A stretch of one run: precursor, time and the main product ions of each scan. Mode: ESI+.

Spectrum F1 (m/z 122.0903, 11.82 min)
(79.0468, 7)
(80.0522, 5)
(105.0633, 100)
(106.0680, 10)
(122.0925, 17)

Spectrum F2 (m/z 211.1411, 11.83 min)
(86.0904, 15)
(87.0926, 4)
(98.0543, 6)
(111.0378, 6)
(113.0621, 5)
(123.0734, 4)
(132.0613, 3)
(154.0721, 9)
(183.1436, 6)
(184.1538, 6)
(185.1630, 7)
(193.1922, 3)
(211.1422, 100)

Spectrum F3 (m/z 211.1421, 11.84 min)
(87.0950, 6)
(97.0560, 6)
(98.0432, 6)
(111.0391, 5)
(114.0836, 6)
(123.0799, 4)
(136.0733, 5)
(149.9378, 4)
(153.0606, 6)
(183.0982, 4)
(183.1446, 19)
(194.1465, 4)
(195.0796, 4)
(211.1424, 100)

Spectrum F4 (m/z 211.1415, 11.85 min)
(86.0830, 3)
(86.0881, 4)
(98.0524, 6)
(99.0581, 3)
(128.0814, 4)
(138.1263, 6)
(154.0667, 17)
(155.1511, 6)
(183.1426, 8)
(185.1664, 5)
(192.0936, 5)
(211.1398, 100)

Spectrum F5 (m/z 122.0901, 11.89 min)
(95.0396, 5)
(103.0458, 12)
(105.0630, 100)
(106.0681, 7)
(118.0544, 8)
(122.0898, 28)

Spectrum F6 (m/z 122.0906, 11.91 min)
(78.9128, 3)
(95.0601, 7)
(105.0639, 100)
(106.0708, 12)
(122.0903, 42)

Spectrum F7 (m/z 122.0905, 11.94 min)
(79.0463, 11)
(103.0466, 4)
(105.0633, 100)
(105.1166, 3)
(106.0674, 5)
(122.0903, 21)

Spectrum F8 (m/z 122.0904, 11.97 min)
(79.0447, 5)
(105.0633, 100)
(106.0703, 13)
(122.0901, 54)

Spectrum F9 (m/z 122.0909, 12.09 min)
(79.0482, 3)
(93.9536, 6)
(103.0455, 11)
(105.0369, 4)
(105.0637, 100)
(106.0721, 12)

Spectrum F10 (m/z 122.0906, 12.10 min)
(79.0502, 3)
(99.9406, 3)
(103.0483, 19)
(104.0542, 6)
(105.0629, 100)
(106.0630, 4)
(122.0919, 25)

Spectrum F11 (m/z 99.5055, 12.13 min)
(87.9970, 33)
(88.9826, 8)
(88.9932, 9)
(94.9376, 5)
(97.0024, 100)
(97.0802, 8)
(98.0001, 6)

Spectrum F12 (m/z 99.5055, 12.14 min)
(86.9959, 41)
(87.9960, 41)
(88.9947, 14)
(89.9910, 6)
(90.9411, 8)
(96.0018, 32)
(97.0029, 100)
(98.0052, 23)

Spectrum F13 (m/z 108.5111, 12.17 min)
(77.9902, 7)
(82.9902, 2)
(85.0017, 4)
(86.9971, 100)
(88.9401, 3)
(93.0494, 4)
(95.9684, 3)
(96.0022, 53)
(97.0048, 8)
(105.0032, 6)
(106.0087, 6)

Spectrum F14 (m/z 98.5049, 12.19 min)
(79.9866, 5)
(85.9986, 13)
(86.9607, 7)
(86.9961, 100)
(87.9974, 19)
(90.9426, 6)
(92.8678, 8)
(96.0016, 99)
(96.0853, 8)
(96.9683, 7)
(97.0024, 35)

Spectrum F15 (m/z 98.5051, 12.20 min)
(77.9898, 12)
(78.9900, 16)
(85.9992, 13)
(86.9967, 73)
(87.9924, 10)
(88.9408, 3)
(93.0010, 6)
(96.0016, 100)
(96.1317, 3)
(97.0020, 18)

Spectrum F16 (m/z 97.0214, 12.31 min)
(82.9873, 16)
(85.9974, 64)
(86.9963, 100)
(87.0240, 17)
(90.9393, 23)
(94.0033, 16)

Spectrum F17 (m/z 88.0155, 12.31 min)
(76.9931, 100)

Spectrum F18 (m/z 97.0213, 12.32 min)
(77.9951, 12)
(85.9968, 20)
(86.9962, 100)
(88.9440, 5)
(89.9677, 7)
(95.0040, 8)
(97.0193, 8)

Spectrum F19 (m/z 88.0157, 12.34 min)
(77.9919, 100)
(79.0110, 97)
(85.9987, 87)

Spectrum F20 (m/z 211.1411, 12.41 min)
(84.0722, 4)
(84.9509, 4)
(86.0880, 18)
(88.9412, 5)
(99.0583, 6)
(110.0526, 5)
(115.9491, 5)
(124.0026, 3)
(125.9889, 8)
(134.0066, 2)
(142.9359, 3)
(149.0062, 3)
(149.9320, 11)
(151.0330, 3)
(152.0118, 3)
(162.0033, 5)
(167.0084, 3)
(172.8724, 3)
(179.0982, 3)
(183.1463, 4)
(185.0233, 4)
(185.9539, 3)
(189.9965, 5)
(194.8604, 4)
(201.9054, 3)
(204.9859, 4)
(206.0317, 4)
(211.1406, 100)

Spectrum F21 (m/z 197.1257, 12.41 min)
(74.9216, 5)
(95.0730, 5)
(114.9022, 12)
(119.9412, 6)
(124.1080, 13)
(140.9452, 11)
(141.9496, 9)
(150.8858, 4)
(150.9839, 6)
(151.9735, 6)
(153.9567, 8)
(154.0687, 9)
(167.0287, 9)
(169.1217, 5)
(169.9520, 6)
(170.0991, 7)
(172.9500, 10)
(173.0766, 7)
(182.0034, 6)
(182.0803, 11)
(194.0775, 6)
(197.1259, 100)

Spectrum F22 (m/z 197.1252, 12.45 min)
(112.1024, 5)
(114.8974, 9)
(117.9252, 7)
(130.9393, 6)
(131.9414, 9)
(133.9625, 12)
(138.0661, 10)
(153.1133, 12)
(154.0669, 6)
(154.9619, 22)
(169.1266, 15)
(172.9736, 8)
(178.9825, 6)
(197.1256, 100)

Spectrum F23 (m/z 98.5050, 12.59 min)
(86.9941, 55)
(96.0020, 100)
(96.1130, 5)

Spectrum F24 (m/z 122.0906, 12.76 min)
(78.0353, 2)
(103.0448, 2)
(105.0632, 100)
(106.0669, 11)
(122.0910, 11)

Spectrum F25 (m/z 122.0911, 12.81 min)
(79.0462, 10)
(88.0149, 3)
(102.9629, 3)
(103.0479, 3)
(105.0336, 3)
(105.0637, 100)
(106.0693, 4)
(122.0889, 22)

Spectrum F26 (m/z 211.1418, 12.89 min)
(84.9517, 4)
(86.0720, 4)
(86.0904, 18)
(89.9509, 5)
(98.0537, 9)
(138.1259, 4)
(140.1395, 4)
(145.9630, 4)
(154.0703, 8)
(162.0103, 3)
(182.9906, 5)
(183.1589, 13)
(187.9621, 2)
(192.0620, 3)
(193.1332, 4)
(194.9791, 4)
(195.0533, 4)
(201.9304, 3)
(211.1434, 100)

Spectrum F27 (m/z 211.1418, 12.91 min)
(86.0876, 19)
(94.0539, 4)
(98.0501, 11)
(115.0885, 2)
(138.1150, 4)
(143.9916, 3)
(146.9381, 5)
(149.0609, 5)
(149.9350, 4)
(154.0690, 5)
(155.0736, 3)
(155.1288, 3)
(155.1577, 3)
(156.0739, 3)
(164.9798, 4)
(165.9587, 5)
(168.0996, 3)
(175.9986, 5)
(182.9901, 3)
(183.1464, 22)
(184.1539, 3)
(186.9232, 2)
(187.0829, 4)
(193.9071, 5)
(211.1414, 100)

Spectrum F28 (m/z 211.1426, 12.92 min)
(86.0870, 16)
(98.0341, 3)
(98.0514, 12)
(110.0506, 5)
(111.0455, 5)
(114.0813, 3)
(114.1041, 3)
(115.0949, 3)
(125.9772, 4)
(131.9289, 5)
(150.9282, 3)
(153.0558, 4)
(154.0487, 4)
(154.0689, 7)
(155.1452, 5)
(183.1394, 5)
(187.9612, 3)
(188.0266, 5)
(195.0969, 3)
(205.9776, 3)
(209.1230, 3)
(211.1413, 100)

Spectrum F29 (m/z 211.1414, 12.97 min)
(84.9450, 3)
(86.0922, 13)
(87.0904, 6)
(98.0519, 9)
(111.0567, 5)
(114.0914, 4)
(149.9387, 6)
(162.0071, 4)
(184.9729, 5)
(211.1413, 100)

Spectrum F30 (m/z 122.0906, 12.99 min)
(79.0432, 10)
(96.0359, 2)
(103.0445, 4)
(105.0626, 100)
(106.0654, 3)
(109.0179, 6)
(122.0897, 29)

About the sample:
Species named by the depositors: Homo sapiens
Mass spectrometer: maXis
Material: culture supernatant
Extract: SPE, 100% methanol elution
Medium: tryptic soy broth
Setting: aerobic
Strain: Enterococcus faecalis HH22
Method: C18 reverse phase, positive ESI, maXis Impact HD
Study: HMP cultures full set
Tags: bacteria, cultures, gut
